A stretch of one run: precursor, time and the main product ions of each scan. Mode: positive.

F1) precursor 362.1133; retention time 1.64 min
* m/z=103.055 | int=10
* m/z=131.050 | int=100
* m/z=132.053 | int=10
* m/z=163.074 | int=15
* m/z=164.082 | int=6
* m/z=170.995 | int=4
* m/z=185.039 | int=5
* m/z=201.008 | int=6
* m/z=219.017 | int=12
* m/z=237.027 | int=16
* m/z=255.042 | int=5

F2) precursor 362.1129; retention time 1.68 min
* m/z=98.976 | int=7
* m/z=103.055 | int=18
* m/z=110.976 | int=5
* m/z=128.986 | int=8
* m/z=131.050 | int=100
* m/z=132.053 | int=12
* m/z=163.076 | int=20
* m/z=201.007 | int=12
* m/z=202.061 | int=7
* m/z=219.018 | int=25
* m/z=222.022 | int=5
* m/z=237.029 | int=32
* m/z=240.031 | int=6
* m/z=255.041 | int=6

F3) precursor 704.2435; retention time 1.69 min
* m/z=131.050 | int=6
* m/z=163.076 | int=11
* m/z=362.113 | int=7
* m/z=365.121 | int=100
* m/z=366.125 | int=12
* m/z=399.095 | int=5

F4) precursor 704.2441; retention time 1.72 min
* m/z=131.050 | int=6
* m/z=163.076 | int=11
* m/z=362.113 | int=6
* m/z=365.121 | int=100
* m/z=366.125 | int=12
* m/z=399.097 | int=4

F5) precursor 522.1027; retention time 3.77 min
* m/z=163.040 | int=9
* m/z=219.020 | int=9
* m/z=219.101 | int=27
* m/z=237.026 | int=5
* m/z=271.061 | int=100
* m/z=272.063 | int=17
* m/z=273.029 | int=5

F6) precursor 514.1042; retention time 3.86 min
* m/z=121.029 | int=8
* m/z=145.029 | int=8
* m/z=147.043 | int=9
* m/z=177.057 | int=15
* m/z=201.008 | int=5
* m/z=219.017 | int=6
* m/z=237.024 | int=6
* m/z=271.061 | int=100
* m/z=272.063 | int=16
* m/z=509.098 | int=6

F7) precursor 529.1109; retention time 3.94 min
* m/z=147.045 | int=16
* m/z=177.008 | int=5
* m/z=177.054 | int=7
* m/z=201.008 | int=5
* m/z=237.030 | int=4
* m/z=271.060 | int=100
* m/z=272.066 | int=15
* m/z=279.037 | int=5

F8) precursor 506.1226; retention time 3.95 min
* m/z=145.029 | int=5
* m/z=147.045 | int=13
* m/z=177.056 | int=15
* m/z=271.060 | int=100
* m/z=272.063 | int=20

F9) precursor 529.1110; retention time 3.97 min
* m/z=147.043 | int=4
* m/z=170.997 | int=4
* m/z=177.054 | int=10
* m/z=219.018 | int=7
* m/z=237.030 | int=6
* m/z=271.061 | int=100
* m/z=272.062 | int=14
* m/z=287.042 | int=4

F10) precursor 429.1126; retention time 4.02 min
* m/z=117.035 | int=7
* m/z=145.029 | int=16
* m/z=177.054 | int=27
* m/z=271.060 | int=100
* m/z=272.064 | int=15

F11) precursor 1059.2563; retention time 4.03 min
* m/z=271.061 | int=66
* m/z=496.095 | int=10
* m/z=497.110 | int=23
* m/z=498.110 | int=9
* m/z=541.097 | int=13
* m/z=793.195 | int=39
* m/z=794.207 | int=15
* m/z=997.258 | int=100
* m/z=998.263 | int=43
* m/z=999.265 | int=20
* m/z=1041.248 | int=74
* m/z=1042.252 | int=44
* m/z=1043.257 | int=10
* m/z=1059.261 | int=64

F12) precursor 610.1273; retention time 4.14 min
* m/z=163.038 | int=19
* m/z=177.054 | int=15
* m/z=271.061 | int=100
* m/z=272.065 | int=23
* m/z=273.068 | int=7
* m/z=297.028 | int=4
* m/z=339.031 | int=4
* m/z=441.075 | int=5
* m/z=495.103 | int=5

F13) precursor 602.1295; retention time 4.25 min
* m/z=145.029 | int=11
* m/z=146.033 | int=4
* m/z=147.044 | int=4
* m/z=177.056 | int=29
* m/z=178.059 | int=7
* m/z=271.060 | int=100
* m/z=272.066 | int=24
* m/z=273.065 | int=7

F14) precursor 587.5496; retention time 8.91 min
* m/z=558.019 | int=5
* m/z=587.548 | int=100

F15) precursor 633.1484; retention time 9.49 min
* m/z=223.065 | int=8
* m/z=225.056 | int=5
* m/z=285.016 | int=4
* m/z=287.014 | int=6
* m/z=300.063 | int=7
* m/z=301.055 | int=5
* m/z=355.072 | int=10
* m/z=356.075 | int=8
* m/z=357.072 | int=16
* m/z=358.071 | int=7
* m/z=411.352 | int=7
* m/z=439.376 | int=4
* m/z=467.414 | int=7
* m/z=633.150 | int=100

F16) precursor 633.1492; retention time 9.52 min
* m/z=223.064 | int=13
* m/z=225.046 | int=6
* m/z=285.010 | int=9
* m/z=286.015 | int=5
* m/z=287.007 | int=5
* m/z=299.064 | int=8
* m/z=300.061 | int=5
* m/z=301.059 | int=5
* m/z=355.080 | int=4
* m/z=356.074 | int=6
* m/z=357.069 | int=16
* m/z=361.026 | int=5
* m/z=411.350 | int=6
* m/z=633.150 | int=100

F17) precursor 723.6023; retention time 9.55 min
* m/z=148.999 | int=2
* m/z=575.503 | int=1
* m/z=597.489 | int=1
* m/z=601.518 | int=1
* m/z=723.601 | int=100

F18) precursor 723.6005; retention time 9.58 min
* m/z=148.998 | int=1
* m/z=575.506 | int=1
* m/z=597.483 | int=1
* m/z=598.505 | int=1
* m/z=601.518 | int=1
* m/z=602.524 | int=1
* m/z=723.601 | int=100

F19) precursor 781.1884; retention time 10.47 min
* m/z=184.073 | int=50
* m/z=185.077 | int=4
* m/z=285.008 | int=4
* m/z=299.062 | int=4
* m/z=300.061 | int=6
* m/z=301.061 | int=4
* m/z=355.070 | int=9
* m/z=356.069 | int=8
* m/z=357.069 | int=7
* m/z=358.069 | int=4
* m/z=360.031 | int=4
* m/z=431.085 | int=4
* m/z=778.541 | int=4
* m/z=781.187 | int=100

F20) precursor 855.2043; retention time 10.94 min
* m/z=223.062 | int=7
* m/z=285.008 | int=5
* m/z=299.064 | int=9
* m/z=355.069 | int=24
* m/z=356.073 | int=15
* m/z=357.070 | int=14
* m/z=359.027 | int=8
* m/z=360.029 | int=5
* m/z=371.102 | int=6
* m/z=372.100 | int=7
* m/z=373.097 | int=7
* m/z=430.099 | int=4
* m/z=431.088 | int=7
* m/z=855.206 | int=100

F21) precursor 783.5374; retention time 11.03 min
* m/z=184.077 | int=6
* m/z=339.288 | int=26
* m/z=409.264 | int=7
* m/z=603.536 | int=13
* m/z=783.539 | int=100

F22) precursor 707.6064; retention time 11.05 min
* m/z=203.054 | int=1
* m/z=705.499 | int=2
* m/z=707.607 | int=100

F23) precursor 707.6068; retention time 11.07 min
* m/z=190.907 | int=1
* m/z=705.481 | int=1
* m/z=705.592 | int=3
* m/z=707.606 | int=100

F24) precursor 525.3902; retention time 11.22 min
* m/z=190.902 | int=7
* m/z=522.598 | int=100
* m/z=523.601 | int=40
* m/z=525.391 | int=15

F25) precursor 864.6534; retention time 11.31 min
* m/z=864.654 | int=100

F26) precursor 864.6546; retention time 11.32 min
* m/z=864.653 | int=100

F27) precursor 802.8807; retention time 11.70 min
* m/z=295.893 | int=3
* m/z=525.343 | int=3
* m/z=612.914 | int=4
* m/z=802.884 | int=100

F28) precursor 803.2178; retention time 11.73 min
* m/z=438.288 | int=2
* m/z=496.833 | int=2
* m/z=525.842 | int=2
* m/z=612.411 | int=2
* m/z=803.221 | int=100

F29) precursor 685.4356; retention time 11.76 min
* m/z=685.285 | int=1
* m/z=685.435 | int=100

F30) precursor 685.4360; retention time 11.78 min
* m/z=685.436 | int=100

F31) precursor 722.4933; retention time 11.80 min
* m/z=495.267 | int=9
* m/z=551.328 | int=11
* m/z=607.393 | int=10
* m/z=608.396 | int=5
* m/z=663.450 | int=9
* m/z=664.455 | int=5
* m/z=685.435 | int=100
* m/z=686.438 | int=27

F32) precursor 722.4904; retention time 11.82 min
* m/z=148.998 | int=7
* m/z=495.263 | int=7
* m/z=551.326 | int=12
* m/z=552.334 | int=4
* m/z=597.487 | int=7
* m/z=607.393 | int=11
* m/z=663.457 | int=9
* m/z=685.437 | int=100
* m/z=686.438 | int=25

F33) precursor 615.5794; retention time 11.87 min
* m/z=195.971 | int=2
* m/z=615.581 | int=100

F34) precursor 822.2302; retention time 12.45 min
* m/z=215.998 | int=5
* m/z=237.984 | int=5
* m/z=467.818 | int=4
* m/z=822.234 | int=100

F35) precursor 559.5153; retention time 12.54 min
* m/z=152.966 | int=5
* m/z=173.993 | int=5
* m/z=559.518 | int=100

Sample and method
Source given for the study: food metagenome
MS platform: maXis
Study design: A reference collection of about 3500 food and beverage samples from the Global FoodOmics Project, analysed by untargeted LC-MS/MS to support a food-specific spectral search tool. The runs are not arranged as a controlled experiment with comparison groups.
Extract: ethanol
Material: food and beverage
Method: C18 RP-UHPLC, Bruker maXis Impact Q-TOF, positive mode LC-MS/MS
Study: Global Foodomics dataset 3500
Tags: food
MassIVE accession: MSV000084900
